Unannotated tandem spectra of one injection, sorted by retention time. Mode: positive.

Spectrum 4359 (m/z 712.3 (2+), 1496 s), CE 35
387.4/15
453.2/100
453.8/19
462.2/23
555.3/14
835.4/11
881.4/55
882.5/19
1013.4/36
1014.4/15

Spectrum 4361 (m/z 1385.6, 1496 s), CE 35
500.8/73
565.4/55
849.5/62
1048.1/51
1059.0/73
1184.5/41
1323.2/55
1349.1/39
1367.7/100
1368.5/67

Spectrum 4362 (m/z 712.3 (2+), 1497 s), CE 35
312.1/8
387.2/12
453.2/100
462.2/21
555.3/10
689.2/6
835.4/10
881.4/58
1013.5/40
1291.5/6

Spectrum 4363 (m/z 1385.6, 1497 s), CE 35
974.2/79
1062.4/100
1166.0/51
1356.8/54

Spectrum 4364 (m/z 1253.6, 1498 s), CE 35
422.0/10
493.1/15
614.0/15
652.2/5
760.1/7
1074.0/100
1082.6/19

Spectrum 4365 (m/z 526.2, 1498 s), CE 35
353.2/2
494.2/100
498.2/1

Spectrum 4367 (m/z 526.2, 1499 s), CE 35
353.2/1
494.3/100
495.2/23
498.2/1

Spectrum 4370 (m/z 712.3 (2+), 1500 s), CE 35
312.2/7
363.2/4
387.3/17
453.2/100
462.3/15
555.3/9
835.5/9
881.5/43
1013.5/33
1291.5/4

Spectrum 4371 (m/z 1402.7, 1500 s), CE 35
1240.6/100

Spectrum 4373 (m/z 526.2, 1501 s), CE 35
353.2/1
494.3/100
495.3/22
498.2/1

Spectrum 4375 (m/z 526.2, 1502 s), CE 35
353.3/1
494.2/100
495.2/22
498.2/1

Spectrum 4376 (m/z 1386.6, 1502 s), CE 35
1043.3/66
1048.6/83
1108.2/100

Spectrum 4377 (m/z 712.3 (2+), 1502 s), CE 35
312.3/7
387.2/14
453.2/100
462.3/18
555.3/11
835.5/8
881.4/42
977.3/4
1013.4/29
1291.4/5

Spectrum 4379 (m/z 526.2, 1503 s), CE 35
353.2/2
494.2/100
495.2/25
498.2/1

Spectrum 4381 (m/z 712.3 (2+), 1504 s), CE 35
312.2/7
387.3/15
453.2/100
462.3/16
550.4/4
555.2/18
835.4/7
881.4/45
1013.4/28
1291.4/5

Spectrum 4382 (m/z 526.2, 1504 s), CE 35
353.2/1
385.2/1
494.3/100
495.2/60
498.2/1

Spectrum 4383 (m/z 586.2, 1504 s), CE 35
397.3/2
415.3/13
429.2/43
430.2/2
447.2/34
489.4/2
518.3/2
536.3/7
554.2/100
568.2/12

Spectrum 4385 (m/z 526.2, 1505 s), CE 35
345.2/1
353.3/2
494.2/100
495.2/24
498.2/1
507.2/1

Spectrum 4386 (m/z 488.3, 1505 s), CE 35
176.8/54
191.2/28
208.0/32
258.9/24
294.0/25
295.0/48
310.9/23
340.0/100
400.2/73
470.6/26

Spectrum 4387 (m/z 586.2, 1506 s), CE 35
415.3/14
429.2/48
430.2/2
447.2/36
489.3/2
508.2/1
518.4/2
536.4/5
554.2/100
568.3/11

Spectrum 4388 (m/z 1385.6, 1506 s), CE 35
1062.6/100
1252.3/45
1367.4/73

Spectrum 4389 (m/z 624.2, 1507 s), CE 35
187.2/4
251.2/7
279.3/14
291.2/3
311.2/100
323.3/25
341.0/77
577.1/5
580.3/6
606.3/4

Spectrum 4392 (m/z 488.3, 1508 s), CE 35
176.9/60
191.1/34
208.0/39
295.1/54
340.0/100
341.1/46
400.1/65
401.2/35
445.3/40
470.7/32

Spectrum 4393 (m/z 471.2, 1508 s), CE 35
304.2/18
332.2/14
349.2/18
350.2/28
385.2/16
408.1/26
427.3/29
439.4/32
453.2/57
454.3/100

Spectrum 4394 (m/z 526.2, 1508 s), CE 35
345.1/1
353.4/2
494.2/100
498.2/1
507.1/2
508.3/1

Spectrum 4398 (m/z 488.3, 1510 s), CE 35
156.1/30
176.9/63
294.1/33
295.0/56
340.0/100
341.0/48
400.1/48
401.1/31
445.4/37
470.9/42

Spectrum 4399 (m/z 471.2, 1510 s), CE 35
304.2/18
332.2/19
349.4/22
350.3/21
385.4/21
408.2/29
427.3/51
439.2/23
453.3/100
454.3/76

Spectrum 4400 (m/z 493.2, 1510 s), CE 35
213.1/16
229.1/9
231.2/4
260.1/5
331.2/6
333.2/24
361.4/29
362.1/54
405.2/27
435.3/100

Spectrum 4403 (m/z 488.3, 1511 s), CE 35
177.1/40
191.0/27
208.1/22
259.1/26
293.9/20
295.0/54
321.9/20
340.0/100
400.1/58
415.1/19

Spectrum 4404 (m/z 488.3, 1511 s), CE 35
176.9/37
191.1/30
295.0/57
340.0/58
341.1/100
400.2/33
401.2/72
445.3/62
471.1/28
471.7/37

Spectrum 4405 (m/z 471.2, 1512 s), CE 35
223.2/19
349.2/18
408.0/21
426.0/19
427.3/85
439.3/57
452.7/35
453.4/100
454.4/84
461.9/28

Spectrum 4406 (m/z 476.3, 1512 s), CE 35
175.1/100
193.0/17
209.9/15
284.1/8
319.1/31
440.5/7
441.2/14
457.6/9
458.3/11
467.1/7

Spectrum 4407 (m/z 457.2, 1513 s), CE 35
149.2/4
151.1/4
165.2/10
191.1/5
193.3/2
209.2/100
413.4/2
421.2/3
439.1/6

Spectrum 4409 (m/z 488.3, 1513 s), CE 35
176.8/64
191.0/37
208.1/35
259.0/27
295.0/52
310.9/28
321.9/27
340.0/100
400.1/74
414.8/25

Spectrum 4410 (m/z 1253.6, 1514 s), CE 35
497.8/36
697.6/56
775.5/41
779.8/31
981.1/62
1005.5/24
1164.3/24
1208.5/29
1209.4/100
1221.7/49

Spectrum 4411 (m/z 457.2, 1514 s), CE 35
149.2/4
151.1/4
165.2/10
191.2/4
193.2/2
209.2/100
421.1/2
439.2/3

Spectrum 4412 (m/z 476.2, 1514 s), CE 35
175.3/100
192.5/8
193.2/8
210.1/7
284.1/5
319.1/25
423.3/6
441.1/37
457.5/7
458.3/10

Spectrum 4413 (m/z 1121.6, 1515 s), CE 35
656.0/5
678.3/5
843.4/5
854.0/5
878.0/36
879.4/6
890.0/31
990.1/100
1105.2/10
1121.8/16

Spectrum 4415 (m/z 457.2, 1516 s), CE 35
149.1/4
151.2/5
165.2/9
191.3/6
193.3/2
209.2/100
210.2/4
421.0/3
439.0/5

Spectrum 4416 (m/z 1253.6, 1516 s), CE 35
783.7/25
937.8/27
983.6/23
1037.7/17
1064.5/20
1077.4/31
1145.8/21
1209.4/39
1235.4/100
1237.9/34

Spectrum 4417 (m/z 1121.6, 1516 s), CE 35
564.1/5
758.4/4
778.2/21
809.7/4
858.0/4
878.0/39
879.0/9
890.1/26
970.0/7
990.1/100

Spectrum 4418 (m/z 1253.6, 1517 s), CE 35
669.7/43
695.6/51
812.2/72
1018.4/89
1058.4/78
1079.0/56
1089.6/54
1116.7/62
1222.5/50
1236.4/100

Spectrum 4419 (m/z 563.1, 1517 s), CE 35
315.2/100

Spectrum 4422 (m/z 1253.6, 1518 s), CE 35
617.3/30
902.4/56
921.4/20
1042.0/65
1141.5/38
1171.0/74
1209.4/39
1221.5/27
1235.1/27
1238.3/100

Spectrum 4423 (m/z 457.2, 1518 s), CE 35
149.1/3
151.2/4
165.2/11
166.2/9
192.1/5
209.2/76
210.2/100
422.1/9
439.6/6
440.2/15

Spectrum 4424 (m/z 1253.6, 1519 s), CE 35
610.4/32
616.9/21
901.3/47
902.4/28
904.2/100
1056.9/53
1209.4/85
1217.2/23
1218.4/26
1236.5/22

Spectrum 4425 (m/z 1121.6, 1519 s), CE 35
554.0/4
678.1/10
778.0/18
790.0/15
878.2/26
879.2/4
890.0/40
990.1/100
1035.2/4
1103.3/4

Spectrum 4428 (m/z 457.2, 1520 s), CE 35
149.2/5
165.1/12
166.1/10
191.1/10
192.2/10
209.2/87
210.3/100
422.1/20
439.4/18
440.1/77

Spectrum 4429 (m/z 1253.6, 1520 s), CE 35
522.0/84
740.9/86
867.6/68
881.4/72
922.4/100
1105.3/29
1191.3/61
1209.0/49
1218.7/96
1233.3/52

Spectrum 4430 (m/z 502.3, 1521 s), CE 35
191.3/9
209.1/6
403.2/1
421.2/7
437.5/2
439.1/32
455.4/6
457.0/100
483.3/2
484.4/1

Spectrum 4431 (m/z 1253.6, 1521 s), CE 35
389.5/49
695.2/54
787.7/72
864.6/30
894.5/50
895.5/47
1026.5/40
1059.8/91
1077.5/100
1131.4/42

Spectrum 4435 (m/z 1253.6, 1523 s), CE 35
481.3/22
715.4/65
927.6/100
976.8/42
1063.4/29
1131.6/42
1177.0/37
1205.4/14
1227.1/33
1233.2/93

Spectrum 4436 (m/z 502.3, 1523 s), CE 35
191.2/11
209.1/7
403.2/1
421.0/9
437.3/2
439.1/36
455.3/7
457.0/100
483.3/3
484.4/1

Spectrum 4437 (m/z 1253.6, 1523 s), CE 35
575.1/47
607.4/75
717.4/47
724.2/70
751.3/79
1003.8/100
1089.6/64
1140.6/74
1188.3/53
1235.9/50

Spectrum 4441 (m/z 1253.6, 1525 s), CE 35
724.2/15
883.7/43
1001.3/21
1038.8/28
1057.3/11
1209.5/40
1224.1/100
1235.7/27
1236.8/16

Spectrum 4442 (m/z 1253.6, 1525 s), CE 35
573.5/19
1005.5/51
1059.4/29
1073.3/22
1074.8/82
1075.6/38
1092.4/31
1145.7/16
1222.4/44
1236.3/100

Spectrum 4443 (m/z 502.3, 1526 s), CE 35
191.2/9
209.2/6
391.3/2
421.1/11
437.3/5
439.0/38
455.4/19
457.0/100
483.3/9
484.3/3

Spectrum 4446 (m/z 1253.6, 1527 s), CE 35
860.4/100
879.7/21
1014.7/38
1019.1/41

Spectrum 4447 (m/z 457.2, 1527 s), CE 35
191.3/11
192.3/12
209.3/21
210.2/22
404.3/2
414.5/4
421.6/5
422.2/13
440.0/100
442.5/2

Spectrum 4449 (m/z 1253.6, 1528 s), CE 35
417.7/55
630.0/53
666.5/78
736.5/38
1092.6/34
1122.7/57
1134.3/47
1210.5/82
1217.3/100
1236.5/39

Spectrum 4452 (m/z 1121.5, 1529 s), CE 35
715.4/6
766.0/8
778.2/13
779.2/6
877.6/9
878.3/17
890.0/26
990.0/100
1077.7/8
1109.4/6

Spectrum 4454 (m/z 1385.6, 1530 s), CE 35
963.3/100
1354.2/46

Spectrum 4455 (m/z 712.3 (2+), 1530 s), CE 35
312.2/12
387.3/21
453.2/100
462.3/41
550.2/19
689.2/10
694.2/10
881.4/34
977.4/10
1013.3/16

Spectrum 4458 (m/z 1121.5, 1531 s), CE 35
534.1/7
667.1/5
778.2/6
790.1/10
878.2/33
890.0/36
917.1/5
984.7/7
990.0/100
1103.5/5

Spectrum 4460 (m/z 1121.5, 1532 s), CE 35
666.1/8
766.1/19
778.4/10
790.2/12
878.0/32
879.1/10
889.9/42
990.0/100
991.0/25
1085.5/12

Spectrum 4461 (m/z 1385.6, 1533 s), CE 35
1145.6/100

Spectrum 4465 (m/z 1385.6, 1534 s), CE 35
1186.8/100
1223.7/7

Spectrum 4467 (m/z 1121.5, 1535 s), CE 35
554.7/6
678.9/7
766.2/7
778.2/26
877.8/13
879.3/9
890.0/29
890.7/12
990.1/100
1103.4/8

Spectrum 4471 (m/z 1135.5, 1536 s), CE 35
744.2/48
868.9/47
955.4/100
959.5/41
973.8/95
1074.2/38
1087.2/60
1090.9/96
1091.7/43
1117.3/38

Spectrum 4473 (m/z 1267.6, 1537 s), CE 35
559.6/88
841.6/97
858.3/67
923.5/78
999.2/76
1127.6/94
1181.8/89
1219.6/78
1222.9/67
1230.7/100

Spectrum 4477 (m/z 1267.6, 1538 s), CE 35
598.3/34
832.2/27
867.5/33
1091.8/31
1128.6/72
1129.8/42
1179.8/25
1221.7/33
1234.1/100
1249.5/36

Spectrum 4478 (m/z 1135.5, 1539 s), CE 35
615.8/51
617.6/72
731.5/61
804.5/59
881.6/54
887.4/89
896.1/56
1046.5/100
1099.1/56
1103.5/60

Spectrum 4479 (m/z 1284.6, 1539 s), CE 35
473.3/80
831.4/80
866.5/100
924.6/49
925.4/49
1140.7/55
1169.4/85
1198.3/54
1239.4/46
1240.5/47

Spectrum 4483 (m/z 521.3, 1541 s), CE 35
273.3/4
283.2/11
315.2/14
361.3/15
381.0/4
385.3/4
405.3/5
477.3/5
485.1/23
503.1/100

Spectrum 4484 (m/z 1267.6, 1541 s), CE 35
668.5/25
779.4/33
810.7/21
1016.2/68
1029.5/100
1071.8/21
1204.3/20
1219.1/28
1223.7/34
1249.7/28

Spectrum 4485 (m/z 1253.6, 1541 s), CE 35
439.4/52
827.4/49
881.5/39
952.4/33
1014.3/100
1015.5/78
1091.1/54
1107.6/46
1119.6/32
1136.1/34

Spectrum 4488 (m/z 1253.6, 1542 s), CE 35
648.8/28
882.8/44
1014.6/98
1015.7/100
1077.5/38
1090.4/26
1121.5/68
1167.3/38
1209.3/52
1235.5/35

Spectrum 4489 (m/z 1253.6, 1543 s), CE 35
499.7/33
743.1/32
775.5/26
821.6/31
841.2/26
864.9/26
1015.2/100
1016.7/30
1223.5/24
1235.2/57

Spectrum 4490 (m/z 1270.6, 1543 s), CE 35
648.6/32
712.9/17
714.6/19
830.0/100
867.8/26
1035.2/42
1168.3/49
1198.7/41
1238.4/21
1252.6/40

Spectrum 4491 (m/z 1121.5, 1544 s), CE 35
454.2/5
567.1/6
858.1/6
878.1/22
879.1/15
883.6/26
890.1/26
990.0/100
1089.3/5
1103.6/16

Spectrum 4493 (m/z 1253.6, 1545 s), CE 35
453.8/46
454.8/63
471.1/82
473.2/67
663.1/100
735.2/46
797.1/62
1013.4/45
1015.6/57
1228.9/46

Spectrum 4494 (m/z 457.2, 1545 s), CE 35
133.2/2
191.3/20
209.1/13
395.0/2
403.1/2
411.4/1
413.2/2
421.1/21
438.4/10
439.0/100

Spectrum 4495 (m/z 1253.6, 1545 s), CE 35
547.4/24
798.9/33
865.4/32
1042.1/12
1074.8/100
1210.5/25
1221.4/31
1222.3/16
1233.7/14
1243.0/28

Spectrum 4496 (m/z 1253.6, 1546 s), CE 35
473.2/91
501.4/42
519.1/69
647.4/52
664.5/37
665.3/100
694.4/50
840.2/81
841.1/46
972.9/38

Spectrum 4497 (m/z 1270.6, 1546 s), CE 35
519.6/6
715.6/5
860.0/9
942.2/11
1062.4/28
1194.1/38
1252.5/23
1253.1/30
1258.6/100

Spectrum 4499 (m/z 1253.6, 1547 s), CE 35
501.2/100
549.2/42
603.2/44
647.5/57
665.2/52
989.1/55
1025.6/72
1121.0/61
1234.1/52
1237.7/46

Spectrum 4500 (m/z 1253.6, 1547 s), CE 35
647.1/25
806.0/15
979.3/14
1001.1/8
1016.4/13
1092.7/11
1121.9/24
1218.8/6
1236.5/100

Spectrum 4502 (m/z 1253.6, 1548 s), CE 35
455.3/55
472.8/93
473.5/56
631.3/76
665.1/100
676.8/81
695.2/75
840.9/77
1049.2/65
1179.8/50

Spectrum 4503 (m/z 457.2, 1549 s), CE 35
133.1/3
135.1/13
175.2/26
193.1/39
211.1/100
231.0/3
397.0/2
423.1/25
440.5/3
441.1/28

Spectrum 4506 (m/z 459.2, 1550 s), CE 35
133.2/4
135.2/13
175.2/25
193.1/37
211.2/100
231.0/3
249.0/2
397.1/2
423.1/24
441.0/32

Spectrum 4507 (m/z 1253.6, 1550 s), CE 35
416.4/10
455.4/7
686.3/16
898.8/28
957.8/14
1004.6/15
1192.7/41
1199.6/14
1221.2/100
1234.7/11

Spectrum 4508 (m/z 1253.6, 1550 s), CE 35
649.2/53
679.4/100
850.4/40
934.4/51
1026.6/53
1049.3/53
1092.8/42
1119.3/43
1167.0/66
1236.3/67

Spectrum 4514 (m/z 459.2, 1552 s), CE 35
133.0/4
135.1/16
175.2/24
193.1/38
211.1/100
231.0/4
415.3/2
423.1/25
440.4/3
441.2/28

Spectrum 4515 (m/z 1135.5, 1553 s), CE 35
725.5/53
819.6/30
905.3/45
967.3/40
973.6/36
1045.6/24
1073.5/34
1074.9/28
1091.4/25
1117.6/100

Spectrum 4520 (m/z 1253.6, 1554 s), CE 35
650.2/8
726.5/11
799.7/13
843.2/12
915.5/11
1005.5/20
1018.4/10
1091.0/35
1209.4/31
1221.5/100

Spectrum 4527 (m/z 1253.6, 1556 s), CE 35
477.3/100
568.6/33
648.3/13
799.7/17
813.5/19
845.7/36
1091.4/22
1136.4/58
1187.6/52
1235.3/48

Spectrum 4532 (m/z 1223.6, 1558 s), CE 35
866.2/15
879.2/15
890.9/16
977.9/15
979.1/13
991.3/39
1018.7/20
1084.1/23
1091.0/100
1132.7/22

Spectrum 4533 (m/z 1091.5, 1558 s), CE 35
469.0/48
537.2/60
562.9/42
763.4/42
843.5/41
963.5/50
986.3/56
1015.5/78
1048.7/79
1073.4/100

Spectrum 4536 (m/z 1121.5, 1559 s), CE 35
489.4/9
766.2/13
778.0/27
790.2/19
858.2/11
878.1/33
890.1/33
990.0/100
1049.5/13
1109.5/12

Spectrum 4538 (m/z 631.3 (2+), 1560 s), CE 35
510.3/19
519.3/17
541.2/33
550.3/20
565.4/100
587.5/22
600.3/16
613.3/14
1099.4/30
1129.5/24

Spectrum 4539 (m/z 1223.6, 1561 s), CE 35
877.9/36
883.2/30
979.0/22
991.1/47
1060.3/77
1061.6/29
1090.8/100
1091.8/19
1159.5/27
1160.6/58

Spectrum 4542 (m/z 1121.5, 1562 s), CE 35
331.2/7
445.4/8
765.9/8
767.1/7
778.1/13
873.7/8
878.1/35
890.2/35
990.0/100
1077.7/10

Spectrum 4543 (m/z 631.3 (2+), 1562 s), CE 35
486.2/17
490.4/20
510.2/17
541.3/41
550.2/24
565.3/100
587.5/49
613.3/22
1099.4/42
1129.5/27

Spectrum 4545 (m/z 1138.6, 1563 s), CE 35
433.1/45
439.4/52
456.1/47
473.6/89
568.9/56
917.8/47
1014.5/100
1093.8/72
1105.4/48
1119.4/53

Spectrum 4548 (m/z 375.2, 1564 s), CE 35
217.3/1
235.1/51
253.1/67
271.1/32
321.1/1
338.3/2
339.0/11
356.9/100

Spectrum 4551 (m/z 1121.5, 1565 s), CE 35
645.9/10
653.4/7
778.1/10
820.6/8
878.1/47
879.3/13
890.1/54
930.4/10
990.1/100
1103.5/20

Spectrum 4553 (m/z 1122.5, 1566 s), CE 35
455.1/37
473.2/90
501.2/42
519.1/61
619.0/22
631.1/22
665.1/100
694.8/29
840.9/61
972.7/26

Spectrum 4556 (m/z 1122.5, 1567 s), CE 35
473.3/40
583.0/32
761.1/23
840.9/43
879.0/29
880.1/27
887.5/25
946.9/24
991.0/100
1065.7/38

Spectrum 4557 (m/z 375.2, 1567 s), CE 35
199.3/2
217.2/1
235.1/48
253.1/60
271.1/29
319.4/2
329.2/2
338.9/12
356.9/100
366.1/2

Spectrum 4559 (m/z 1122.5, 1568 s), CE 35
455.3/35
473.2/100
501.4/40
519.1/70
631.2/27
664.5/23
665.2/96
694.9/26
797.0/23
840.9/61

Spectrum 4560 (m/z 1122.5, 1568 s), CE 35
409.8/19
454.1/19
778.3/27
879.3/15
891.2/36
947.1/19
949.0/17
990.4/100
991.3/55
1104.4/16

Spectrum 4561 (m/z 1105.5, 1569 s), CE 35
643.1/45
663.3/55
755.2/60
849.7/47
863.8/47
1007.3/68
1029.4/55
1045.3/65
1067.3/50
1087.4/100

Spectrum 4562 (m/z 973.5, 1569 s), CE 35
497.2/100
571.5/55
590.7/54
591.8/46
797.3/96
887.8/61
888.6/48
915.6/42
929.3/71
955.7/99

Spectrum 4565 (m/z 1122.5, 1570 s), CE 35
455.3/43
473.1/100
501.4/38
519.1/60
619.0/28
631.0/21
665.0/100
695.0/23
840.9/62
972.7/20

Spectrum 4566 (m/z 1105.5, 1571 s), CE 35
552.7/40
638.5/34
693.5/70
820.5/37
943.2/62
1059.7/48
1061.6/44
1073.2/100
1077.8/40
1087.6/44

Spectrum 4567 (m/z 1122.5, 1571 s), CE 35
529.1/40
713.6/38
726.1/35
890.9/62
892.0/37
990.1/47
990.8/100
992.8/50
1090.1/82
1091.4/39

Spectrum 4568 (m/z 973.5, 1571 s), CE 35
483.3/29
497.3/18
531.6/25
565.4/25
826.7/25
829.1/20
841.7/24
929.3/100
941.1/19
955.4/59

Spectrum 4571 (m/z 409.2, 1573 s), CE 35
238.0/4
335.1/21
353.0/100
363.2/1
377.2/4
390.3/3
391.2/5

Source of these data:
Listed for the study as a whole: Medicago truncatula, blank sample
Mass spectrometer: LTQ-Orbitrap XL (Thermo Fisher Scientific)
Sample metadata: organism: Medicago truncatula; treatment: Unlabeled; cultivar: Jemalong A17; tissue: shoot
Data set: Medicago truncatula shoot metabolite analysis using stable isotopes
